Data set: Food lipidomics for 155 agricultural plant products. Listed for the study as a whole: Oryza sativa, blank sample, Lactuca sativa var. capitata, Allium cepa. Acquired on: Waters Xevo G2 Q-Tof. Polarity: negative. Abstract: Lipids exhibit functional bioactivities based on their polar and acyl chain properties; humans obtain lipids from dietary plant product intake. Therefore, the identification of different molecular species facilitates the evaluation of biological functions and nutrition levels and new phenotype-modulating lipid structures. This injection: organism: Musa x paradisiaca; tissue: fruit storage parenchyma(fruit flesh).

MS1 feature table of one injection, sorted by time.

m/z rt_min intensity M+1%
107.0207 8.58 1.9e2 -
671.4752 8.59 6.6e2 -
696.4798 8.59 5.1e2 -
695.4696 8.60 5.9e2 -
106.0397 8.60 2.2e2 -
671.4669 8.61 7.2e2 46
324.7098 8.61 4.1e2 -
257.8216 8.61 2.3e2 -
322.7164 8.62 5.4e2 -
485.2831 8.62 2.9e2 -
699.5025 8.63 2.4e2 -
101.9333 8.63 2.6e2 -
243.8993 8.64 3.0e2 -
697.4786 8.66 3.9e2 -
133.0127 8.66 2.4e2 -
673.4820 8.66 5.1e2 -
106.0410 8.66 2.4e2 -
142.8818 8.67 3.5e2 -
288.7534 8.67 2.1e2 -
197.8113 8.67 5.9e2 -
144.8816 8.67 5.7e2 -
146.9651 8.67 5.0e2 -
320.7188 8.67 4.5e2 -
669.4510 8.67 3.8e2 -
485.2744 8.67 3.0e2 -
255.8213 8.68 2.9e2 -
231.9310 8.70 2.2e2 -
199.8078 8.71 4.5e2 -
136.0498 8.71 2.4e2 -
124.0499 8.71 2.3e2 -
219.8458 8.71 5.6e2 -
243.9539 8.71 3.8e2 -
134.0346 8.72 3.2e2 -
197.8048 8.72 5.4e2 -
123.0545 8.72 2.8e2 -
673.4826 8.73 5.1e2 -
672.4582 8.73 2.8e2 -
197.8100 8.73 6.6e2 -
695.4602 8.73 4.4e2 -
160.8914 8.73 2.4e2 -
492.1133 8.73 2.3e2 -
160.8419 8.73 2.6e2 -
159.9803 8.74 3.6e2 -
324.7086 8.74 2.1e2 -
219.8528 8.74 4.4e2 -
146.9687 8.75 4.6e2 -
672.4761 8.76 2.9e2 -
221.8476 8.77 4.4e2 -
134.0329 8.77 2.5e2 -
255.8226 8.77 3.8e2 -
124.0527 8.78 2.0e2 -
146.9653 8.78 4.8e2 -
121.0299 8.78 2.4e2 -
697.4877 8.78 3.1e2 -
158.8930 8.78 2.4e2 -
106.0391 8.78 2.0e2 -
101.9325 8.78 1.9e2 -
195.8138 8.79 5.5e2 -
255.8265 8.79 3.8e2 -
669.4481 8.79 2.9e2 -
320.7171 8.80 7.3e2 -
142.8822 8.81 4.0e2 -
144.8834 8.81 3.6e2 -
148.0514 8.81 1.9e2 -
318.7196 8.81 3.4e2 -
672.4727 8.81 4.2e2 -
180.8587 8.81 2.5e2 -
282.9179 8.82 2.2e2 -
162.8374 8.82 2.0e2 -
261.8923 8.83 2.3e2 -
187.9423 8.84 4.3e2 -
696.4682 8.84 3.0e2 -
324.7207 8.85 3.1e2 -
197.8077 8.85 6.6e2 -
322.7135 8.85 4.1e2 -
199.8052 8.85 3.3e2 -
130.0401 8.85 2.4e2 -
182.8361 8.85 2.4e2 -
142.8831 8.86 4.0e2 -
189.8634 8.86 6.5e2 -
673.4847 8.87 6.1e2 -
182.8408 8.87 2.8e2 -
181.9382 8.88 1.9e2 -
146.9649 8.89 4.3e2 -
318.7153 8.89 2.4e2 -
670.4591 8.89 1.9e2 -
324.7083 8.90 2.0e2 -
199.8082 8.90 3.2e2 -
674.4896 8.90 2.2e2 -
144.8829 8.91 4.5e2 -
197.8053 8.91 6.9e2 -
162.8417 8.91 2.1e2 -
318.7224 8.91 2.6e2 -
221.8422 8.92 6.0e2 -
697.4748 8.92 2.8e2 -
695.4676 8.93 5.5e2 -
257.8186 8.93 3.0e2 -
106.0412 8.93 6.9e2 -
162.8394 8.94 2.4e2 -
216.8813 8.94 2.4e2 -
195.8100 8.94 5.2e2 -
101.9310 8.94 3.4e2 -
180.8579 8.94 2.4e2 -
197.8074 8.95 7.2e2 -
201.8035 8.95 1.9e2 -
671.4732 8.95 6.5e2 -
219.8448 8.96 5.1e2 -
299.1979 8.96 5.1e2 -
318.7101 8.96 1.9e2 -
672.4796 8.97 4.1e2 -
257.8220 8.97 3.9e2 -
124.0508 8.97 2.0e2 -
141.0187 8.98 2.8e2 -
134.0353 8.98 2.5e2 -
319.2331 8.98 2.2e2 -
142.8819 8.98 5.7e2 -
123.0566 8.98 2.0e2 -
219.8490 8.99 4.1e2 -
148.0502 8.99 2.1e2 -
162.8403 8.99 2.8e2 -
322.7105 8.99 5.7e2 -
195.8095 8.99 5.5e2 -
146.9648 8.99 3.1e2 -
669.4530 9.00 5.5e2 24
146.8814 9.00 2.4e2 -
320.7144 9.01 6.5e2 -
187.9399 9.01 4.4e2 -
672.4697 9.02 2.7e2 -
231.9311 9.02 4.4e2 -
673.4868 9.02 3.9e2 -
136.0540 9.03 4.7e2 -
197.8078 9.04 7.3e2 -
319.2243 9.04 4.1e2 -
158.8914 9.04 2.0e2 -
146.9654 9.05 3.9e2 -
697.4868 9.05 3.2e2 -
124.0529 9.05 3.2e2 -
699.5041 9.05 2.3e2 -
671.4637 9.06 7.3e2 -
142.8826 9.06 6.5e2 -
144.8787 9.07 7.2e2 -
197.8123 9.07 5.3e2 -
673.4548 9.07 2.6e2 -
320.7281 9.08 3.1e2 -
672.4590 9.08 2.5e2 -
320.7136 9.08 3.7e2 -
322.7199 9.08 4.6e2 -
255.8199 9.08 2.0e2 -
695.4788 9.09 5.2e2 -
134.8936 9.09 3.3e2 -
697.4968 9.10 3.0e2 -
162.8925 9.10 2.6e2 -
673.4777 9.10 2.6e2 -
159.8921 9.10 2.1e2 -
263.8845 9.10 2.5e2 -
255.8226 9.10 2.2e2 -
221.8455 9.11 4.3e2 -
162.8410 9.11 2.8e2 -
223.8350 9.11 2.1e2 -
146.9637 9.11 6.0e2 -
324.7130 9.11 2.6e2 -
106.0402 9.12 2.5e2 -
119.9459 9.12 3.0e2 -
199.8054 9.13 5.1e2 -
231.9349 9.13 2.2e2 -
182.8369 9.13 2.7e2 -
257.8244 9.14 2.7e2 -
144.8793 9.14 4.3e2 -
199.8081 9.15 3.1e2 -
219.8468 9.16 5.8e2 -
221.8415 9.16 3.7e2 -
201.9560 9.16 3.7e2 -
146.9625 9.16 2.5e2 -
673.4889 9.17 2.3e2 -
195.8123 9.17 5.1e2 -
156.8940 9.18 6.3e2 -
671.4609 9.18 6.0e2 -
697.4957 9.18 2.2e2 -
324.7149 9.18 3.2e2 -
159.9786 9.18 2.3e2 -
669.4681 9.18 2.3e2 -
320.7187 9.19 4.7e2 -
158.8924 9.19 3.2e2 -
160.8466 9.19 3.2e2 -
261.8933 9.19 3.1e2 -
144.8826 9.19 3.7e2 -
672.4796 9.20 7.1e2 -
148.0523 9.21 2.6e2 -
219.8459 9.21 4.3e2 -
130.0382 9.21 2.0e2 -
673.4774 9.22 5.1e2 27
322.7195 9.23 4.0e2 -
119.9471 9.23 2.2e2 -
695.4593 9.23 4.4e2 -
669.4455 9.23 3.5e2 -
142.8819 9.23 3.2e2 -
106.0418 9.24 4.2e2 -
146.9641 9.25 5.5e2 -
123.0557 9.26 3.3e2 -
322.7161 9.26 6.2e2 -
